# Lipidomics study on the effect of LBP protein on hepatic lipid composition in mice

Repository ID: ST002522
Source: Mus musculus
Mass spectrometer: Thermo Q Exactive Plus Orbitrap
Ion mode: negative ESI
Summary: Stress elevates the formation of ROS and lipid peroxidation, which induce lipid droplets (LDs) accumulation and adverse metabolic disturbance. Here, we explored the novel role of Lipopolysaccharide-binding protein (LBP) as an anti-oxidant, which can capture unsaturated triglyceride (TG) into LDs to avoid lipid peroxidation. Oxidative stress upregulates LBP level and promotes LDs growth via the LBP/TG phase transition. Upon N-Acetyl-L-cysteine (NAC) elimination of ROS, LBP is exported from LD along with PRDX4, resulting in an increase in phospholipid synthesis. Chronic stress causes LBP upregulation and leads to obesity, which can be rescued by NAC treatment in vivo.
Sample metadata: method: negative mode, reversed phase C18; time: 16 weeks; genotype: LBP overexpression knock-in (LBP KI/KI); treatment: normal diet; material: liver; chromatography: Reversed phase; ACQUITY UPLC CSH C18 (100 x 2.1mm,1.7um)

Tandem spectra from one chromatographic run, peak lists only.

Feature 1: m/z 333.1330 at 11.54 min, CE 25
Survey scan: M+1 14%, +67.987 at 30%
strong (>30%): 265.146
medium (5-30%): 112.984 152.893 174.954 196.882 220.881 264.872
weak (<5%): 140.949 196.918 317.049

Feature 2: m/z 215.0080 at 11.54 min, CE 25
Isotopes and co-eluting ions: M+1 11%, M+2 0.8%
strong (>30%): 215.008
weak (<5%): 214.959 215.047 215.057

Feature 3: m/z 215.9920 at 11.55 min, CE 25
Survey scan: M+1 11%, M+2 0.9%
strong (>30%): 215.992
weak (<5%): 144.007

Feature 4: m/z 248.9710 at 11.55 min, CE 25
strong (>30%): 112.984 248.971
medium (5-30%): 180.911

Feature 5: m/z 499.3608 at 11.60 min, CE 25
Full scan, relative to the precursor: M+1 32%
strong (>30%): 125.095 187.096 243.122 255.231 261.133 499.364
medium (5-30%): 158.977 174.954 269.210 294.885

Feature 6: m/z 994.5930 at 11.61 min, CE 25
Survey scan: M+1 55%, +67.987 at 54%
strong (>30%): 112.984
medium (5-30%): 180.972 226.807 272.245 828.992
weak (<5%): 110.931 330.686 786.531

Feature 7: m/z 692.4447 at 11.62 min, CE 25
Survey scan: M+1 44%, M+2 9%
strong (>30%): 126.903

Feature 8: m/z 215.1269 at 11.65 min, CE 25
strong (>30%): 215.008
weak (<5%): 214.969 215.047 215.057 215.126

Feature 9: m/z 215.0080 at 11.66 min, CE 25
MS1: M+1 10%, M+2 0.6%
strong (>30%): 215.008
weak (<5%): 215.047 215.057 215.128

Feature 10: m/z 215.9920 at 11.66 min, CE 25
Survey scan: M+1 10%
strong (>30%): 215.991
weak (<5%): 144.007

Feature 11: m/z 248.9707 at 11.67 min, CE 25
strong (>30%): 112.984 248.971
medium (5-30%): 180.911

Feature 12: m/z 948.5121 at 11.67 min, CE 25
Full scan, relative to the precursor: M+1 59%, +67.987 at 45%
strong (>30%): 112.984 281.247 283.261 744.550
medium (5-30%): 126.903 339.345 369.259 383.200 392.763 812.539

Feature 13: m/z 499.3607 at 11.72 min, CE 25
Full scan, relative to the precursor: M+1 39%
strong (>30%): 125.095 187.096 243.122 255.231 261.133 499.362
medium (5-30%): 158.976 226.785 226.964 294.883

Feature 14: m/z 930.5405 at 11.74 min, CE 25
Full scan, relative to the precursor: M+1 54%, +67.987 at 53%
strong (>30%): 303.231 311.293 794.567
medium (5-30%): 112.984 276.743 361.320 508.342 710.883

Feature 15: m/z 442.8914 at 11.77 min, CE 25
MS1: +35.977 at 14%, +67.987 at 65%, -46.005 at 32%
strong (>30%): 102.955 238.929
medium (5-30%): 110.918 112.984 144.868 168.018 306.854 365.981 370.406

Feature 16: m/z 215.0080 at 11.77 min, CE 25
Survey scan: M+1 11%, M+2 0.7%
strong (>30%): 215.008
weak (<5%): 214.958

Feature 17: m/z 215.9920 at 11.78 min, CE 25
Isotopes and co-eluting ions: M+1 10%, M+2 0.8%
strong (>30%): 215.992
weak (<5%): 144.007

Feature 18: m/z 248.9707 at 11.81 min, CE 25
strong (>30%): 112.984 248.971
medium (5-30%): 180.911

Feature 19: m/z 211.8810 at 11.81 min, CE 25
strong (>30%): 126.903
medium (5-30%): 211.881

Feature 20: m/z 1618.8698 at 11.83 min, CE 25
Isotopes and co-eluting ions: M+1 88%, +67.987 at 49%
strong (>30%): 96.397 98.264 195.853 229.602 230.412 306.080 390.906 752.799 926.655 1445.788

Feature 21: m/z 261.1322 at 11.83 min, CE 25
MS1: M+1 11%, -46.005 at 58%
strong (>30%): 125.095 187.096 261.132
medium (5-30%): 126.904 214.924
weak (<5%): 90.932

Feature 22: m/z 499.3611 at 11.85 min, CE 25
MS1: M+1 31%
strong (>30%): 125.095 187.096 243.122 255.231 261.132 499.363
medium (5-30%): 158.977 226.964 294.885 377.334

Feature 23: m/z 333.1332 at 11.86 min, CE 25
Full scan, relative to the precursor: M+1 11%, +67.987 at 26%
strong (>30%): 265.146
medium (5-30%): 112.984 152.893 196.883 264.869
weak (<5%): 126.904 174.954 220.880 250.879 333.130

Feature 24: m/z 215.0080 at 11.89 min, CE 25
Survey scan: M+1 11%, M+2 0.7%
strong (>30%): 215.008
weak (<5%): 214.959 215.047 215.056

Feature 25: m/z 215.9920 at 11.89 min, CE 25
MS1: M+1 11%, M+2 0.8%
strong (>30%): 215.992
weak (<5%): 144.007

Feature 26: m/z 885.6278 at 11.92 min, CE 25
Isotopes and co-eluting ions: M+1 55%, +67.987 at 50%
strong (>30%): 112.984
medium (5-30%): 305.246 306.252 311.293 491.764 561.267 757.619 825.625
weak (<5%): 132.930 380.217

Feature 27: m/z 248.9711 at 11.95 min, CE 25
strong (>30%): 112.984 248.971
medium (5-30%): 180.911
weak (<5%): 136.908

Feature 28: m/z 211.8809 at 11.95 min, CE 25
strong (>30%): 126.903
medium (5-30%): 211.881

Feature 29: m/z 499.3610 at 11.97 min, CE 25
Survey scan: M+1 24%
strong (>30%): 125.095 187.096 243.121 255.231 261.132 499.364
medium (5-30%): 158.977 174.954 226.964 294.884

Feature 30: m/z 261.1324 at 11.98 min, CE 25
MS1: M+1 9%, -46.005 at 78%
strong (>30%): 125.096 187.096 261.132
medium (5-30%): 126.903 214.924
weak (<5%): 239.005 258.170

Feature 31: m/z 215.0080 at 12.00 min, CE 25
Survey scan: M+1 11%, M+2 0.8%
strong (>30%): 215.008
weak (<5%): 214.960 214.969 215.047 215.057

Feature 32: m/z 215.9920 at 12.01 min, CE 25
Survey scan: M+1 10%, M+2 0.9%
strong (>30%): 215.991
weak (<5%): 144.007

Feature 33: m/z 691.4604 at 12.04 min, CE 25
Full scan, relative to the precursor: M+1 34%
strong (>30%): 126.903
medium (5-30%): 90.035 112.984 192.031 227.084 645.528
weak (<5%): 269.207

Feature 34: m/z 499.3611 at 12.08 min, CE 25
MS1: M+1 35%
strong (>30%): 125.095 187.096 243.122 255.231 261.133 499.362
medium (5-30%): 158.976 174.953 226.964 294.884

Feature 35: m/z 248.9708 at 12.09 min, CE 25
strong (>30%): 112.984 248.971
medium (5-30%): 180.911

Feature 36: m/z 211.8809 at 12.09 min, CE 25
strong (>30%): 126.903
medium (5-30%): 211.881

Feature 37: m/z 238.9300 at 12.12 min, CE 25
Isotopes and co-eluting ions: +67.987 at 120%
strong (>30%): 102.955
medium (5-30%): 96.958 112.984 126.903 170.882 195.137
weak (<5%): 151.110 171.010 180.911 223.026

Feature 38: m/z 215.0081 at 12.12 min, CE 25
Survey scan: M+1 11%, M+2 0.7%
strong (>30%): 215.008
weak (<5%): 214.958 215.047 215.056

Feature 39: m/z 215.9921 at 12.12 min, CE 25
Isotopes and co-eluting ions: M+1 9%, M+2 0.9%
strong (>30%): 215.992
weak (<5%): 144.007

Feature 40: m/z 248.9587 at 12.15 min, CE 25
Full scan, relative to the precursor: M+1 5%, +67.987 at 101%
strong (>30%): 112.984
medium (5-30%): 180.911
weak (<5%): 136.908

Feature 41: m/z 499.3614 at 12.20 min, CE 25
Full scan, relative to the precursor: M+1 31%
strong (>30%): 125.095 187.095 243.121 255.231 261.132 499.361
medium (5-30%): 158.976 174.954 226.964 294.884

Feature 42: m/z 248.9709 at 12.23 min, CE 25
strong (>30%): 112.984 248.971
medium (5-30%): 180.911

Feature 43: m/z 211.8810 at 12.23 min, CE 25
strong (>30%): 126.903
medium (5-30%): 211.881

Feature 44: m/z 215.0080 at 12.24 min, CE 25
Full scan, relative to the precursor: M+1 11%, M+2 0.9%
strong (>30%): 215.008
weak (<5%): 214.959 214.969 215.047 215.056

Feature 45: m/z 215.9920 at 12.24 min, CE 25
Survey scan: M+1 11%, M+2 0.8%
strong (>30%): 215.991
weak (<5%): 144.007

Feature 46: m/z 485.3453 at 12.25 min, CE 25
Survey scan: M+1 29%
strong (>30%): 111.080 173.080 229.106 247.116 255.233 485.345
medium (5-30%): 85.045 112.984 168.009 402.005

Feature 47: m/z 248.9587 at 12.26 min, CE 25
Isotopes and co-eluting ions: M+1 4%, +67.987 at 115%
strong (>30%): 112.984
medium (5-30%): 180.911
weak (<5%): 136.908

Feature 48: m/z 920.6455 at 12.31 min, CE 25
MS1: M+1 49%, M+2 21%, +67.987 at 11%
strong (>30%): 920.646
weak (<5%): 86.965 102.956 375.048 494.284 639.450

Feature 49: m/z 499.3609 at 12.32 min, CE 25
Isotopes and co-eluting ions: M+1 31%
strong (>30%): 125.095 187.096 243.121 255.231 261.134 294.886 499.363
medium (5-30%): 158.977 226.964 227.751

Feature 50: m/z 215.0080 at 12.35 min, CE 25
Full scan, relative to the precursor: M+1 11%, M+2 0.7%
strong (>30%): 215.008
weak (<5%): 214.959 214.968 215.047 215.056

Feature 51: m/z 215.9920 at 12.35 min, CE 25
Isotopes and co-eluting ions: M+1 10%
strong (>30%): 215.991
weak (<5%): 144.007

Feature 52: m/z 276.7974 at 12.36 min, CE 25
strong (>30%): 126.903 276.797
weak (<5%): 76.319 87.644 100.397 134.081 211.335 227.708

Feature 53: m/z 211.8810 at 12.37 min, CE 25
strong (>30%): 126.903
medium (5-30%): 211.881

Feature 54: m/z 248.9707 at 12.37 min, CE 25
strong (>30%): 112.984 248.971
medium (5-30%): 180.911
weak (<5%): 136.908

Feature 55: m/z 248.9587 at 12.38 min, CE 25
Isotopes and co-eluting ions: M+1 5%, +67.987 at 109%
strong (>30%): 112.984
medium (5-30%): 180.910

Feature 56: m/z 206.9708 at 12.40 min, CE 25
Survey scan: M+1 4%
strong (>30%): 162.981 206.971
medium (5-30%): 118.991 164.893
weak (<5%): 121.028

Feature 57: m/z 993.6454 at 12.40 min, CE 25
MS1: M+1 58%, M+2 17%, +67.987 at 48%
strong (>30%): 112.984
medium (5-30%): 180.971 797.650

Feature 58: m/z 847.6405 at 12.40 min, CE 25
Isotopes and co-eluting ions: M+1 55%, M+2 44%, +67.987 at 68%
strong (>30%): 797.649
medium (5-30%): 168.041
weak (<5%): 78.957 144.884 797.817

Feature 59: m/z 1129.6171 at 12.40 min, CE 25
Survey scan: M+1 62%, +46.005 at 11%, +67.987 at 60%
strong (>30%): 112.984
medium (5-30%): 180.898 180.972 248.898 248.959
weak (<5%): 107.114 135.136 163.879

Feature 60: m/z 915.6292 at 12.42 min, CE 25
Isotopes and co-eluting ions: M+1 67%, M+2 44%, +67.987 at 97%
strong (>30%): 102.955
medium (5-30%): 249.328 797.650
weak (<5%): 78.665 109.030

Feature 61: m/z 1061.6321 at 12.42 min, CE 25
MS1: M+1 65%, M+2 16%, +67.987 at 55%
strong (>30%): 112.984
medium (5-30%): 180.971 248.958

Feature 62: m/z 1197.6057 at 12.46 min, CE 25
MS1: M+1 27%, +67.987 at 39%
strong (>30%): 112.984 248.958
medium (5-30%): 139.921 150.116 309.229 407.105 545.367 864.473

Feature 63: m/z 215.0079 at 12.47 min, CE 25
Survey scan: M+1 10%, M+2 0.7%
strong (>30%): 215.008
weak (<5%): 214.959 214.969 215.057 215.127

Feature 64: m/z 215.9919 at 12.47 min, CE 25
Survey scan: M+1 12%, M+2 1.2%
strong (>30%): 215.992
weak (<5%): 144.007

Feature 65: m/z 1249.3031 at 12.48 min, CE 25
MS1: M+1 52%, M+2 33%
strong (>30%): 91.020 110.926 112.984 149.007 165.039 223.026 1099.595
medium (5-30%): 224.028 645.564 832.277

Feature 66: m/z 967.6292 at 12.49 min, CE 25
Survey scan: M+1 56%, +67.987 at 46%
strong (>30%): 112.984
medium (5-30%): 180.971 771.634

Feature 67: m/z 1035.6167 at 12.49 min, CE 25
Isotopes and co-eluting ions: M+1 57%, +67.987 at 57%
strong (>30%): 112.984
medium (5-30%): 180.972 248.959

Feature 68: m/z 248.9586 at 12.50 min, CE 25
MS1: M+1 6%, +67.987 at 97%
strong (>30%): 112.984
medium (5-30%): 180.911

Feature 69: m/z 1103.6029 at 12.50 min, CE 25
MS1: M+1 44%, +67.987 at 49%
strong (>30%): 112.984 248.959
medium (5-30%): 180.971 248.899 316.946
weak (<5%): 110.925 180.898 247.912 277.838

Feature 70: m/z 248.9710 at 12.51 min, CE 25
strong (>30%): 112.984 248.971
medium (5-30%): 180.911

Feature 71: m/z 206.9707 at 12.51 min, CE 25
strong (>30%): 162.981 206.971
medium (5-30%): 118.991 164.894
weak (<5%): 121.028

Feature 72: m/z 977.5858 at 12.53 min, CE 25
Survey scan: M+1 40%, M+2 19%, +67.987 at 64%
strong (>30%): 102.947 146.937 190.927
medium (5-30%): 78.957 267.966 278.070 412.981 705.636 871.559

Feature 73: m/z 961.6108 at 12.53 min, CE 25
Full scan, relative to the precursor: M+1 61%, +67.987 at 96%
strong (>30%): 174.954
medium (5-30%): 146.959
weak (<5%): 107.102 118.838 739.781

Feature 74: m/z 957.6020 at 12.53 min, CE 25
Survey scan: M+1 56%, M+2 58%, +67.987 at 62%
strong (>30%): 102.955 771.633
medium (5-30%): 77.038 112.984 170.942 197.189 328.692 646.217

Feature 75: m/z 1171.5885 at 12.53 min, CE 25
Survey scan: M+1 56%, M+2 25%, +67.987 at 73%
strong (>30%): 112.984 248.958
medium (5-30%): 86.952 108.894 180.971 316.945 490.120 510.450 834.548 1129.103

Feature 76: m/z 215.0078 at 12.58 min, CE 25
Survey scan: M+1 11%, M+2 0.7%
strong (>30%): 215.008
weak (<5%): 214.959 214.968 215.046 215.057

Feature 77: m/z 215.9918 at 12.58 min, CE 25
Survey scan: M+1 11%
strong (>30%): 215.991
weak (<5%): 144.007

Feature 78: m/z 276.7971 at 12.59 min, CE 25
strong (>30%): 126.903 276.797
weak (<5%): 140.854 174.953 204.771 209.078

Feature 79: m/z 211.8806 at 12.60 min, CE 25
strong (>30%): 126.903
medium (5-30%): 211.881

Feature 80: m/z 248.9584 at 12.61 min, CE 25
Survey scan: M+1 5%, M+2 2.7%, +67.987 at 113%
strong (>30%): 112.984
medium (5-30%): 180.911
weak (<5%): 136.908

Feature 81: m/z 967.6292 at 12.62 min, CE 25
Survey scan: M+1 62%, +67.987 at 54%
strong (>30%): 112.984
medium (5-30%): 144.868 144.880 180.972 226.802 226.826 592.803 771.631

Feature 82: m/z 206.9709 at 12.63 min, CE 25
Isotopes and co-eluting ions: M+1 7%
strong (>30%): 162.981 206.971
medium (5-30%): 118.991 121.028 164.894
weak (<5%): 138.999

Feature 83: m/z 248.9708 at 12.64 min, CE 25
strong (>30%): 112.984 248.971
medium (5-30%): 180.911
weak (<5%): 136.908

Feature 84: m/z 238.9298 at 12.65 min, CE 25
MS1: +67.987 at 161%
strong (>30%): 102.955
medium (5-30%): 96.958 112.984 126.903 195.137
weak (<5%): 170.882 171.011 195.101

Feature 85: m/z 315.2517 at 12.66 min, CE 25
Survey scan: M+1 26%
strong (>30%): 315.252
medium (5-30%): 112.984 246.943
weak (<5%): 126.904 168.013 178.896 178.956 246.883 287.221 297.239

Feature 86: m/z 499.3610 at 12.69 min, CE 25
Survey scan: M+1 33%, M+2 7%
strong (>30%): 125.095 187.095 243.122 255.231 261.133 499.363
medium (5-30%): 126.903 158.976 174.954 294.885

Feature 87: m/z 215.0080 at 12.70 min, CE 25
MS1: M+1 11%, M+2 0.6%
strong (>30%): 215.008
weak (<5%): 214.959 215.047 215.057 215.127

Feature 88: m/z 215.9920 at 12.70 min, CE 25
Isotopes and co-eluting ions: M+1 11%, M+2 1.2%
strong (>30%): 215.991
weak (<5%): 144.007

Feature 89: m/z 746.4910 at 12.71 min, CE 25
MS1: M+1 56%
strong (>30%): 126.903
medium (5-30%): 283.261

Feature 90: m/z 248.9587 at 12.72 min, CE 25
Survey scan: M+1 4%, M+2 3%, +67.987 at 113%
strong (>30%): 112.984
medium (5-30%): 180.911

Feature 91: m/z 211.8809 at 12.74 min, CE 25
strong (>30%): 126.903
medium (5-30%): 211.881

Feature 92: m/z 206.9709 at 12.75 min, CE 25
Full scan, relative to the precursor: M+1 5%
strong (>30%): 162.981 206.971
medium (5-30%): 118.991 164.894
weak (<5%): 121.028 138.999

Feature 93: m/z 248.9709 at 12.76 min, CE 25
strong (>30%): 112.984 248.971
medium (5-30%): 180.911
weak (<5%): 136.908

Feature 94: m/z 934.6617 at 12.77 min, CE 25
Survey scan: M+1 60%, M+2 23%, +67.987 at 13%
strong (>30%): 934.662
weak (<5%): 103.851 110.923 121.009 786.580 830.908

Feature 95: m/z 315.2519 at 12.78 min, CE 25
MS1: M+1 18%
strong (>30%): 315.252
weak (<5%): 112.984 178.897 178.955 207.946 246.882 246.943 252.281 287.219

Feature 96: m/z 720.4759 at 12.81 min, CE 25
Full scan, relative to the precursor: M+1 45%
strong (>30%): 126.903

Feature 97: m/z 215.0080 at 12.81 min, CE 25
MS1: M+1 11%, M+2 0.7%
strong (>30%): 215.008
weak (<5%): 214.959 215.047 215.057

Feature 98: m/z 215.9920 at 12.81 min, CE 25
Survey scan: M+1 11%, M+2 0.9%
strong (>30%): 215.992
weak (<5%): 144.007

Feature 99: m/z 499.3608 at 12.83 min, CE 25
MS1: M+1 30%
strong (>30%): 125.095 187.096 243.122 255.232 261.132 294.886 499.363
medium (5-30%): 126.903 158.976 226.964

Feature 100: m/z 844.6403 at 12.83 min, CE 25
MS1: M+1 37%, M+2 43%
strong (>30%): 112.984 168.033 558.253 583.592 844.635

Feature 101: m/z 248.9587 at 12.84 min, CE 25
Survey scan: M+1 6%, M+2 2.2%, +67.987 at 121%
strong (>30%): 112.984
medium (5-30%): 180.911

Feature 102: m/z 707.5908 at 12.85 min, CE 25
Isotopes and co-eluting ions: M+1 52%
strong (>30%): 102.955 112.985 126.904 169.882 228.803 245.931 532.531

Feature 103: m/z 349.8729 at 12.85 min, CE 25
strong (>30%): 349.872
medium (5-30%): 126.903 265.145
weak (<5%): 124.078 272.136

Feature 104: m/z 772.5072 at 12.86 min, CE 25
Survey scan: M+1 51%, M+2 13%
strong (>30%): 126.903

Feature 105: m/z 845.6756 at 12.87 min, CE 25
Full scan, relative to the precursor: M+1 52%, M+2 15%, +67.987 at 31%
strong (>30%): 785.650
medium (5-30%): 168.041

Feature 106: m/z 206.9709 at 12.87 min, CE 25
strong (>30%): 162.981 206.971
medium (5-30%): 118.991 164.894
weak (<5%): 121.028 139.000

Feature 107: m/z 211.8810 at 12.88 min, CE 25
strong (>30%): 126.903
medium (5-30%): 211.881

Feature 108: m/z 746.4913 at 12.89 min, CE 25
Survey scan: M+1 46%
strong (>30%): 126.903

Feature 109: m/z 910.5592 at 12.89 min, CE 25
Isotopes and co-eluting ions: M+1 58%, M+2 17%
strong (>30%): 126.903

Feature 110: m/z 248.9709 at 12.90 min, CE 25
strong (>30%): 112.984 248.971
medium (5-30%): 180.911
weak (<5%): 136.908

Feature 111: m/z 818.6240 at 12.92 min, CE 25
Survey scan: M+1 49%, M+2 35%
strong (>30%): 226.782 818.627
medium (5-30%): 109.145 110.932 169.831 200.143

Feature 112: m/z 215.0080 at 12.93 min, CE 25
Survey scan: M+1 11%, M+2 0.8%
strong (>30%): 215.008
weak (<5%): 214.958 215.047 215.056

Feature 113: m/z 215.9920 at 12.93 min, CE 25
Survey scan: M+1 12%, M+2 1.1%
strong (>30%): 215.991
weak (<5%): 144.007

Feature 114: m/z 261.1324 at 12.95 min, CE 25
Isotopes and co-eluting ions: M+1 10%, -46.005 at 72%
strong (>30%): 125.095 187.096 261.132
medium (5-30%): 126.903 214.924
weak (<5%): 146.922 176.899 223.854 231.736

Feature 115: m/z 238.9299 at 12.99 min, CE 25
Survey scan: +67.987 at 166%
strong (>30%): 102.955
medium (5-30%): 96.959 112.984 126.904 195.137 223.026
weak (<5%): 170.881 171.010 195.101

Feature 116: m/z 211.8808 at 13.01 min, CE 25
strong (>30%): 126.903
medium (5-30%): 211.881

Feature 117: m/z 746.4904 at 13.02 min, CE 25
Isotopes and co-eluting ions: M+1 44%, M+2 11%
strong (>30%): 126.903
medium (5-30%): 210.958 700.478
weak (<5%): 114.939

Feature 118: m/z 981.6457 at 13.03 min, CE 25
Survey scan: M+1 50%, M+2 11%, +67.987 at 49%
strong (>30%): 112.984
medium (5-30%): 180.971 785.649
